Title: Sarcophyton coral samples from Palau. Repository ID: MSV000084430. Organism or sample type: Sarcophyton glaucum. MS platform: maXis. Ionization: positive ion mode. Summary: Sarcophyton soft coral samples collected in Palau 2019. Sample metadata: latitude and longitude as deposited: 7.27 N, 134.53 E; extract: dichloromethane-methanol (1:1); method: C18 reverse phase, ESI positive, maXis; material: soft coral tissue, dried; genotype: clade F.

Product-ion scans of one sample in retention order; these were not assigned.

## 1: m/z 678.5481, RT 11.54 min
- (136.046 2)
- (150.064 1)
- (178.100 1)
- (206.134 1)
- (220.150 2)
- (276.212 1)
- (290.230 1)
- (303.256 1)
- (331.254 3)
- (358.299 17)
- (359.302 4)
- (360.313 2)
- (376.312 1)
- (407.273 1)
- (422.300 44)
- (423.303 12)
- (424.301 2)
- (425.305 1)
- (614.548 33)
- (615.553 14)
- (616.555 3)
- (663.520 1)
- (675.596 2)
- (676.549 1)
- (676.599 1)
- (678.548 100)

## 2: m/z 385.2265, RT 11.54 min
- (197.058 3)
- (285.161 3)
- (323.184 14)
- (324.184 3)
- (325.202 13)
- (341.204 8)
- (383.211 62)
- (385.225 100)

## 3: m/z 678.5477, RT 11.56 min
- (136.047 2)
- (150.064 1)
- (178.099 2)
- (206.135 1)
- (220.150 1)
- (279.110 1)
- (290.235 1)
- (331.254 1)
- (358.298 16)
- (359.303 4)
- (360.315 3)
- (361.220 1)
- (361.319 1)
- (422.300 45)
- (423.305 12)
- (424.301 3)
- (541.455 1)
- (544.522 1)
- (600.533 1)
- (614.547 36)
- (615.551 13)
- (616.557 3)
- (617.554 1)
- (663.518 1)
- (675.510 1)
- (675.583 2)
- (676.559 2)
- (678.548 100)

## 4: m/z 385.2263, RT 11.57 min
- (81.036 5)
- (121.074 3)
- (123.011 4)
- (129.041 3)
- (133.073 5)
- (159.090 6)
- (189.139 4)
- (213.090 3)
- (253.086 4)
- (323.186 12)
- (324.185 4)
- (325.201 13)
- (383.110 3)
- (383.211 67)
- (383.270 13)
- (385.227 100)

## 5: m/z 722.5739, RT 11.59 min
- (86.061 1)
- (104.076 3)
- (132.074 1)
- (147.088 1)
- (152.042 2)
- (176.084 1)
- (178.082 1)
- (307.191 1)
- (307.245 1)
- (359.279 1)
- (374.294 11)
- (375.297 3)
- (376.303 1)
- (438.296 23)
- (439.297 5)
- (440.294 2)
- (496.430 2)
- (501.465 1)
- (588.535 1)
- (591.471 2)
- (642.581 1)
- (658.575 23)
- (659.577 8)
- (660.577 3)
- (685.436 5)
- (719.593 2)
- (720.563 2)
- (722.575 100)

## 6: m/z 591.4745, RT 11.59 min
- (105.038 2)
- (113.028 1)
- (145.079 2)
- (157.076 1)
- (159.094 2)
- (161.074 1)
- (161.109 2)
- (171.091 1)
- (183.093 1)
- (185.107 1)
- (189.108 1)
- (207.093 1)
- (227.158 1)
- (262.238 6)
- (263.241 2)
- (280.248 2)
- (307.190 25)
- (308.194 5)
- (349.263 2)
- (359.284 1)
- (520.263 1)
- (573.521 2)
- (588.407 1)
- (588.450 1)
- (588.549 7)
- (589.429 2)
- (589.538 3)
- (591.473 100)

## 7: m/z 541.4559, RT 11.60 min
- (83.049 4)
- (101.039 3)
- (123.017 6)
- (181.061 3)
- (195.075 4)
- (209.058 3)
- (237.088 3)
- (239.071 4)
- (256.249 4)
- (264.252 3)
- (267.102 4)
- (282.262 5)
- (283.262 3)
- (284.281 4)
- (287.189 3)
- (300.307 7)
- (301.315 4)
- (311.281 7)
- (325.206 3)
- (499.264 3)
- (538.253 3)
- (538.461 3)
- (538.524 4)
- (538.624 4)
- (541.456 100)

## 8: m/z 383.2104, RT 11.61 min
- (99.050 4)
- (107.052 5)
- (121.033 4)
- (131.057 5)
- (135.089 6)
- (161.070 4)
- (193.061 4)
- (195.083 8)
- (323.187 17)
- (325.203 5)
- (341.198 9)
- (342.165 4)
- (381.153 4)
- (383.209 100)

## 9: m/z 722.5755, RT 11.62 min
- (104.076 2)
- (132.075 1)
- (152.042 1)
- (166.060 1)
- (307.195 1)
- (307.244 1)
- (374.296 12)
- (375.297 5)
- (376.308 1)
- (377.315 1)
- (438.295 29)
- (439.300 8)
- (440.291 2)
- (441.292 1)
- (496.431 1)
- (501.462 1)
- (587.539 1)
- (591.472 2)
- (658.576 26)
- (659.578 11)
- (660.581 4)
- (685.443 2)
- (686.430 1)
- (704.624 1)
- (707.547 1)
- (719.577 1)
- (720.586 1)
- (722.575 100)

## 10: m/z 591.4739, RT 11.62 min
- (98.037 1)
- (107.054 1)
- (119.057 1)
- (131.056 1)
- (143.058 1)
- (147.094 1)
- (159.093 1)
- (161.108 2)
- (187.088 1)
- (193.061 1)
- (250.240 1)
- (262.237 6)
- (263.241 2)
- (293.198 1)
- (307.190 21)
- (308.194 5)
- (310.257 1)
- (310.304 1)
- (337.197 1)
- (349.257 1)
- (356.385 1)
- (573.523 1)
- (574.560 1)
- (588.550 3)
- (589.335 1)
- (589.427 2)
- (589.547 1)
- (591.474 100)

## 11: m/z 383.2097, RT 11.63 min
- (123.015 4)
- (163.086 4)
- (191.049 4)
- (209.058 11)
- (237.092 5)
- (319.173 4)
- (323.184 15)
- (325.203 16)
- (342.203 7)
- (381.186 5)
- (383.209 100)

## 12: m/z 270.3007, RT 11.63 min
- (83.052 3)
- (97.069 3)
- (102.095 8)
- (158.168 2)
- (170.168 3)
- (184.185 6)
- (186.199 36)
- (187.204 4)
- (226.233 20)
- (227.239 4)
- (230.127 2)
- (254.235 3)
- (270.300 100)

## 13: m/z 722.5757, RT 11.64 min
- (104.076 2)
- (125.017 1)
- (152.043 1)
- (166.060 1)
- (307.188 1)
- (307.249 1)
- (374.295 13)
- (375.296 4)
- (376.305 2)
- (377.303 1)
- (438.297 30)
- (439.300 8)
- (440.296 2)
- (587.537 1)
- (591.474 1)
- (642.575 1)
- (658.575 26)
- (659.579 11)
- (660.586 1)
- (685.442 1)
- (707.553 1)
- (708.551 1)
- (719.548 1)
- (720.541 1)
- (722.576 100)

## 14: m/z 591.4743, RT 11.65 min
- (93.039 1)
- (107.057 1)
- (133.073 2)
- (145.076 1)
- (161.109 2)
- (171.094 2)
- (179.119 1)
- (187.127 2)
- (189.147 1)
- (227.164 1)
- (262.234 2)
- (263.241 2)
- (290.234 1)
- (307.191 29)
- (308.194 8)
- (309.202 1)
- (335.249 1)
- (337.154 1)
- (337.202 3)
- (349.263 2)
- (439.340 1)
- (475.239 1)
- (573.519 1)
- (588.551 5)
- (589.387 1)
- (589.429 4)
- (589.529 3)
- (591.474 100)

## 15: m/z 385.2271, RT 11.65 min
- (111.053 3)
- (123.016 7)
- (148.992 3)
- (181.062 4)
- (285.169 5)
- (323.184 13)
- (324.190 5)
- (325.201 13)
- (341.193 4)
- (383.210 59)
- (383.269 13)
- (385.227 100)

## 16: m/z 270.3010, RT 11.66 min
- (121.072 3)
- (137.038 2)
- (173.068 2)
- (184.187 3)
- (186.201 39)
- (187.203 3)
- (204.043 2)
- (226.235 19)
- (227.236 3)
- (270.301 100)

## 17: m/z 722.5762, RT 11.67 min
- (104.076 1)
- (152.045 1)
- (166.060 1)
- (307.248 1)
- (358.303 1)
- (374.294 15)
- (375.298 4)
- (376.308 2)
- (377.311 1)
- (438.296 33)
- (439.298 8)
- (440.299 3)
- (496.436 1)
- (501.460 1)
- (587.538 1)
- (591.469 1)
- (642.582 1)
- (658.577 23)
- (659.580 11)
- (660.586 3)
- (685.438 1)
- (686.440 1)
- (707.553 1)
- (719.524 1)
- (720.531 1)
- (722.575 100)

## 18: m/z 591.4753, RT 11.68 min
- (95.016 2)
- (95.053 2)
- (105.038 2)
- (112.081 3)
- (121.035 2)
- (145.076 3)
- (149.072 1)
- (161.108 4)
- (189.103 2)
- (197.118 2)
- (211.132 2)
- (227.166 1)
- (303.250 2)
- (307.191 28)
- (308.194 8)
- (310.307 2)
- (332.221 1)
- (335.244 5)
- (336.251 3)
- (349.269 2)
- (573.517 2)
- (588.426 2)
- (588.545 6)
- (589.348 1)
- (589.420 5)
- (589.529 2)
- (589.558 4)
- (591.475 100)

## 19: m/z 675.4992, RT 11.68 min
- (128.078 1)
- (186.127 2)
- (226.161 2)
- (228.178 1)
- (293.123 100)
- (294.127 15)
- (295.128 3)
- (331.253 1)
- (358.299 2)
- (422.304 6)
- (423.302 2)
- (591.468 1)
- (614.549 5)
- (615.557 1)
- (672.510 2)
- (672.546 2)
- (672.599 1)
- (673.543 1)
- (675.498 76)

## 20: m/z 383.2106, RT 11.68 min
- (135.059 4)
- (161.108 4)
- (209.057 8)
- (223.071 3)
- (323.184 15)
- (324.191 5)
- (325.200 20)
- (341.191 4)
- (383.211 100)

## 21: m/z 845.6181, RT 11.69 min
- (224.184 2)
- (235.078 4)
- (236.083 1)
- (251.075 1)
- (261.060 2)
- (279.076 10)
- (297.084 11)
- (298.086 2)
- (357.195 2)
- (373.188 1)
- (449.213 1)
- (561.313 1)
- (650.592 1)
- (673.472 2)
- (709.549 1)
- (719.626 1)
- (730.541 1)
- (733.487 4)
- (734.512 2)
- (781.633 2)
- (785.596 6)
- (786.602 5)
- (787.563 1)
- (787.614 2)
- (841.693 1)
- (842.659 11)
- (843.667 10)
- (845.614 100)

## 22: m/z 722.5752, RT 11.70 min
- (104.077 2)
- (124.009 1)
- (132.076 1)
- (152.043 1)
- (166.061 1)
- (307.246 1)
- (358.298 1)
- (374.294 13)
- (375.298 4)
- (376.308 1)
- (438.297 29)
- (439.300 9)
- (440.296 3)
- (496.441 1)
- (501.458 1)
- (587.538 1)
- (658.576 21)
- (659.581 11)
- (660.583 2)
- (685.431 1)
- (707.546 1)
- (719.548 1)
- (719.605 1)
- (722.575 100)

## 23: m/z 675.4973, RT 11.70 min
- (226.161 1)
- (228.176 2)
- (293.123 100)
- (294.127 16)
- (295.131 2)
- (358.293 1)
- (422.302 3)
- (478.426 1)
- (570.453 1)
- (614.546 3)
- (615.549 1)
- (672.532 1)
- (673.542 2)
- (675.497 75)

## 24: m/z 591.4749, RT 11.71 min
- (95.016 3)
- (95.052 1)
- (107.055 1)
- (119.058 1)
- (145.074 2)
- (147.093 1)
- (149.071 2)
- (161.074 1)
- (173.106 1)
- (175.088 1)
- (175.126 1)
- (187.126 1)
- (251.187 1)
- (285.209 1)
- (307.192 20)
- (307.250 1)
- (308.194 6)
- (309.212 1)
- (310.301 1)
- (335.249 1)
- (336.260 1)
- (573.523 1)
- (588.510 1)
- (588.549 3)
- (589.427 2)
- (589.471 1)
- (589.540 1)
- (591.474 100)

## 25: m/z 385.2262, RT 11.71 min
- (95.016 4)
- (121.036 4)
- (323.188 15)
- (324.191 4)
- (325.199 12)
- (326.208 3)
- (383.210 58)
- (383.264 11)
- (385.226 100)

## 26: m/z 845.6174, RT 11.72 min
- (133.074 1)
- (163.049 1)
- (217.070 1)
- (224.179 1)
- (233.063 2)
- (279.073 9)
- (297.081 7)
- (298.088 3)
- (373.193 2)
- (561.341 2)
- (621.365 1)
- (651.599 1)
- (673.454 2)
- (674.471 2)
- (709.567 1)
- (731.533 1)
- (733.493 4)
- (734.497 2)
- (781.634 1)
- (783.624 1)
- (785.592 4)
- (786.595 3)
- (842.653 10)
- (843.535 1)
- (843.667 7)
- (845.617 100)

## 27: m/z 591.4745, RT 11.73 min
- (95.017 3)
- (107.056 1)
- (119.056 1)
- (121.072 1)
- (131.057 1)
- (133.073 1)
- (145.074 1)
- (149.072 3)
- (159.092 1)
- (161.073 2)
- (163.087 1)
- (173.108 1)
- (175.089 1)
- (175.125 1)
- (285.208 1)
- (307.191 19)
- (307.246 1)
- (308.194 4)
- (309.197 1)
- (331.256 1)
- (335.248 1)
- (363.277 1)
- (573.527 1)
- (588.547 1)
- (589.424 1)
- (589.550 1)
- (591.474 100)

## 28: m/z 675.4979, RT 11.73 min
- (84.994 3)
- (121.035 3)
- (186.128 5)
- (187.136 2)
- (206.137 3)
- (226.161 5)
- (228.178 5)
- (268.213 6)
- (293.122 100)
- (294.125 15)
- (295.129 2)
- (358.303 4)
- (383.359 3)
- (422.306 8)
- (478.420 4)
- (520.470 2)
- (521.487 3)
- (588.476 2)
- (614.547 8)
- (615.449 2)
- (615.552 3)
- (672.495 4)
- (672.552 6)
- (673.341 2)
- (673.409 3)
- (673.524 5)
- (673.563 5)
- (675.497 77)

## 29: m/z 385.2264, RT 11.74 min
- (81.040 5)
- (119.055 8)
- (133.072 4)
- (177.071 4)
- (197.058 4)
- (295.142 5)
- (323.190 30)
- (324.185 5)
- (325.208 10)
- (342.209 4)
- (383.211 83)
- (383.271 13)
- (385.227 100)

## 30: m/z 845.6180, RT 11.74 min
- (207.085 1)
- (215.048 1)
- (217.066 1)
- (224.186 3)
- (233.061 1)
- (235.093 1)
- (251.076 1)
- (261.061 1)
- (279.073 12)
- (280.077 2)
- (297.083 11)
- (298.084 2)
- (373.193 3)
- (509.390 1)
- (561.330 2)
- (673.471 2)
- (674.466 2)
- (733.485 2)
- (734.495 2)
- (774.608 1)
- (781.618 3)
- (785.595 8)
- (786.603 3)
- (787.607 2)
- (842.163 1)
- (842.664 5)
- (843.656 8)
- (845.616 100)
